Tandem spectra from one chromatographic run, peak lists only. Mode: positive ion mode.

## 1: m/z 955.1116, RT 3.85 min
<mz>153.018 213.248 255.049 277.034 278.037 303.013 345.024 346.029 461.734 472.943 747.623</mz>
<intensity>57 6 17 88 15 18 100 15 6 6 7</intensity>

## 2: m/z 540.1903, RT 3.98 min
<mz>149.060 153.091 177.055 181.086 209.081 219.101 223.042</mz>
<intensity>9 4 15 14 100 2 3</intensity>

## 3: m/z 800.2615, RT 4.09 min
<mz>81.949 82.913 139.039 153.019 171.029 181.086 205.086 223.097 247.097 307.118 315.070 333.790 333.825 708.075</mz>
<intensity>3 4 7 13 6 100 4 5 6 23 4 6 6 3</intensity>

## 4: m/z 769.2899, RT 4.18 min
<mz>152.924 153.018 289.708 333.782 333.816 333.851 395.132 396.139 409.153 417.193 439.188 516.156 607.240 769.290</mz>
<intensity>4 13 5 7 11 6 8 8 6 5 5 5 31 100</intensity>

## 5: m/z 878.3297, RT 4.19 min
<mz>181.086 205.087 235.133 307.116 325.127 333.820 333.852 357.118 358.665 361.165 393.155 411.165 537.197 670.387</mz>
<intensity>44 4 100 3 3 3 3 15 3 4 3 38 20 3</intensity>

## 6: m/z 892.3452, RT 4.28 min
<mz>139.039 181.086 193.086 195.102 207.101 219.103 249.149 339.108 357.118 375.184 407.170 425.181 533.200 551.213</mz>
<intensity>9 9 14 36 4 2 100 3 16 3 4 40 3 15</intensity>

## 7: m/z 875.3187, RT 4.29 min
<mz>139.039 181.086 193.086 195.102 207.101 219.102 237.112 249.149 261.113 273.149 303.122 321.133 357.118 425.181</mz>
<intensity>13 6 29 21 15 13 7 100 10 7 7 10 7 21</intensity>

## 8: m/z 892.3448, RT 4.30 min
<mz>127.039 139.039 181.086 193.086 195.102 207.101 219.101 249.149 339.106 357.117 375.180 407.171 425.181 551.213</mz>
<intensity>3 10 12 15 34 2 4 100 3 15 4 4 46 17</intensity>

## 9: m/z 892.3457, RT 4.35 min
<mz>88.887 127.038 136.998 181.086 195.102 235.133 249.149 353.123 371.135 425.182 551.214</mz>
<intensity>2 3 2 25 15 4 100 3 19 8 6</intensity>

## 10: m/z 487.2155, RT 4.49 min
<mz>85.029 159.060 161.033 185.042 219.995 271.790 276.304 311.051 324.025 325.032 325.071 335.095 343.423 487.214</mz>
<intensity>1 1 1 27 1 1 1 1 6 18 1 5 1 100</intensity>

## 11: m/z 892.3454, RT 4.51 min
<mz>181.086 193.085 195.102 235.133 246.882 249.149 298.792 333.819 333.851 419.515 425.182 510.097</mz>
<intensity>28 5 13 6 4 100 4 5 6 4 6 4</intensity>

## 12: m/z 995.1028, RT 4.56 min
<mz>340.996 359.007 377.018 395.029 401.017 419.029 445.008 447.023 455.028 457.008 475.019 643.040 661.051 684.066</mz>
<intensity>6 10 75 21 6 10 4 4 5 4 9 83 100 5</intensity>

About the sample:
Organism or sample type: Melaleuca alternifolia
MS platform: Orbitrap Fusion
Material: leaf
Setting: botanical garden, adult live plants
Study: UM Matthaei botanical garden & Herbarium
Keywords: Plant peptides
